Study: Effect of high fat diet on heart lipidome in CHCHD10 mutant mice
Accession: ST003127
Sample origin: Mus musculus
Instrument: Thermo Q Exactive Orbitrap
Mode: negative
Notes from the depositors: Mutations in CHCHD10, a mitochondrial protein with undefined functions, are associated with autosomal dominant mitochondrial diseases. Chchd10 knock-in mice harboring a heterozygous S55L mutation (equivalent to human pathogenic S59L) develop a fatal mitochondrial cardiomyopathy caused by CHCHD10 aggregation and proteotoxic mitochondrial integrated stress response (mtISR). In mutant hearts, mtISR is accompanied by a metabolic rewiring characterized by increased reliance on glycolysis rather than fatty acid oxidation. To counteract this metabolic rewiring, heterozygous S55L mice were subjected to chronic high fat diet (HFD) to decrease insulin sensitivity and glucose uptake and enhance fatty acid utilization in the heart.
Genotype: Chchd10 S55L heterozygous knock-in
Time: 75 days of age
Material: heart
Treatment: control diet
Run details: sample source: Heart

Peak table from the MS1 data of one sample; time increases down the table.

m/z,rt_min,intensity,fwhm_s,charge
497.1678,22.16,6.1e4,51,-
782.5122,22.16,5.8e4,12,1
940.7992,22.16,5.3e4,7,-
822.4949,22.16,5.0e4,12,1
361.1637,22.16,5.0e4,36,-
720.6157,22.16,4.7e4,5,-
646.6117,22.18,4.9e5,12,1
760.6079,22.18,4.7e5,14,1
715.6197,22.18,1.2e5,11,1
396.1465,22.18,1.1e5,38,-
424.1780,22.18,8.4e4,36,-
745.6316,22.18,7.6e4,14,1
781.5093,22.18,7.1e4,12,-
859.5262,22.18,4.2e4,9,-
784.6229,22.20,1.3e5,9,1
1494.9512,22.20,1.2e5,9,-
271.0550,22.20,8.9e4,40,-
728.6430,22.20,6.9e4,16,-
788.5459,22.20,5.7e4,9,-
654.6048,22.20,5.7e4,9,1
688.6027,22.20,5.2e4,9,-
735.6282,22.20,5.1e4,13,-
787.5410,22.20,4.2e4,8,-
916.7022,22.22,3.3e5,11,1
890.6862,22.22,2.6e5,11,1
698.6314,22.22,1.9e5,9,1
410.1622,22.22,1.3e5,38,-
932.7760,22.22,1.2e5,8,1
946.7918,22.22,1.1e5,9,-
718.6381,22.22,1.0e5,8,1
933.6935,22.22,1.0e5,7,-
254.0648,22.22,7.8e4,93,-
1306.1984,22.22,7.6e4,8,-
1304.1955,22.22,7.0e4,8,-
755.4936,22.22,6.6e4,6,-
907.6774,22.22,6.3e4,12,-
1278.1814,22.22,6.1e4,5,-
984.6898,22.22,4.8e4,7,-
824.4966,22.22,4.6e4,13,-
250.1450,22.22,4.2e4,30,-
676.6253,22.24,2.4e5,9,1
780.5826,22.24,2.3e5,8,1
745.4628,22.24,2.1e5,7,1
781.4405,22.24,1.6e5,8,1
765.5217,22.24,1.2e5,9,-
1367.9012,22.24,8.4e4,11,1
379.1565,22.24,8.0e4,92,-
762.6156,22.24,7.3e4,14,-
687.6013,22.24,7.2e4,13,-
758.6057,22.24,6.9e4,11,-
1085.7791,22.24,6.3e4,14,1
918.7590,22.24,4.2e4,6,-
734.5923,22.26,5.1e5,8,1
807.6834,22.26,1.4e5,8,1
1125.7925,22.26,1.1e5,19,1
870.7052,22.26,1.1e5,7,1
624.5935,22.26,8.6e4,7,1
1004.7701,22.26,7.7e4,7,1
748.4027,22.26,6.4e4,7,-
761.5273,22.26,4.9e4,7,-
786.6346,22.28,8.8e4,16,1
904.7123,22.28,5.5e4,9,1
1305.1999,22.28,4.9e4,8,-
1030.7849,22.28,4.8e4,12,-
650.6102,22.30,2.8e5,9,1
887.7243,22.30,2.4e5,9,1
1543.9661,22.30,9.4e4,11,1
640.5825,22.30,5.9e4,9,-
641.5851,22.30,4.7e4,11,-
1393.9186,22.32,1.5e5,9,1
802.5618,22.32,4.7e4,21,1
1419.9352,22.34,4.2e5,12,1
1441.9157,22.34,8.2e4,11,1
980.7704,22.36,6.5e4,8,1
1552.9092,22.38,1.7e5,8,1
1491.9297,22.38,6.4e4,10,1
1483.9062,22.38,4.8e4,7,1
1526.8956,22.38,4.6e4,8,1
789.7711,22.38,4.5e4,17,-
828.6501,22.40,4.1e5,7,1
1530.9264,22.40,1.7e5,8,1
326.1881,22.40,1.6e5,364,-
738.6633,22.40,6.9e4,8,1
1006.7858,22.40,4.7e4,12,1
755.6539,22.40,4.6e4,10,-
793.6574,22.40,4.6e4,11,1
1079.7526,22.40,4.4e4,10,-
985.7489,22.42,1.2e5,10,1
1195.8142,22.42,5.8e4,11,1
1122.7580,22.42,5.0e4,12,1
1063.7946,22.42,4.7e4,11,1
1105.7679,22.42,4.5e4,9,1
706.9402,22.42,4.4e4,20,1
723.6265,22.44,2.8e5,11,1
707.6393,22.44,2.7e5,13,-
1580.9396,22.44,1.2e5,8,1
377.2732,22.44,8.1e4,84,1
1585.9372,22.44,7.4e4,6,1
1534.9259,22.44,6.0e4,8,1
669.6244,22.46,3.8e5,9,1
